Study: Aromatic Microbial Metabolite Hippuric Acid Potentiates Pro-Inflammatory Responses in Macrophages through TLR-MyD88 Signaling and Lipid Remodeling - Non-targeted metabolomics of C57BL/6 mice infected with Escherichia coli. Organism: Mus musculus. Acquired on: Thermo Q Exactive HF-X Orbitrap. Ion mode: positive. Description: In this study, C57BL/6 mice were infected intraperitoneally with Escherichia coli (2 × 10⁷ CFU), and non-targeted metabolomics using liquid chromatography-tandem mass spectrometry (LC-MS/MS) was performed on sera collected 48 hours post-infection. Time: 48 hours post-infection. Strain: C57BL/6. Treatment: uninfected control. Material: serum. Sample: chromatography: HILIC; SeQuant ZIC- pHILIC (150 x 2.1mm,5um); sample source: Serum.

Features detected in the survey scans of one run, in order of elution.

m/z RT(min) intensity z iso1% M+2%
276.156 8.10 4.1e5 - - -
190.119 8.10 4.1e5 - - -
342.203 8.10 3.6e5 - - -
105.068 8.10 3.4e5 - - -
423.183 8.10 3.2e5 - - -
497.228 8.10 3.0e5 - - -
197.090 8.12 1.4e6 - - -
212.091 8.12 1.4e6 - - -
315.159 8.12 1.3e6 - - -
252.108 8.12 7.9e5 - - -
365.175 8.12 6.7e5 - - -
164.092 8.12 4.5e5 - - -
118.123 8.12 4.2e5 - - -
332.096 8.14 4.4e5 - - -
129.103 8.14 3.3e5 - - -
183.102 8.14 3.1e5 - - -
202.069 8.16 6.3e5 - - -
292.103 8.16 4.1e5 - - -
85.029 8.18 2.1e6 - - -
163.060 8.18 9.0e5 - - -
192.051 8.18 3.1e5 - - -
274.093 8.19 6.4e5 - - -
132.066 8.21 2.0e6 1 6 -
310.114 8.21 9.1e5 1 15 -
322.107 8.21 7.0e5 1 14 -
176.129 8.23 1.3e6 - - -
90.055 8.27 2.6e6 - - -
212.090 8.29 1.1e6 - - -
194.085 8.33 6.3e6 - - -
380.049 8.33 3.7e5 - - -
90.055 8.35 5.1e6 1 4 -
199.201 8.35 1.1e6 1 13 -
281.030 8.35 5.0e5 - - -
299.135 8.35 3.7e5 - - -
122.081 8.36 5.9e6 - - -
64.016 8.36 5.6e5 - - -
282.100 8.36 4.2e5 - - -
118.087 8.38 7.0e6 - - -
120.066 8.38 5.6e6 - - -
302.071 8.38 5.2e6 1 6 3
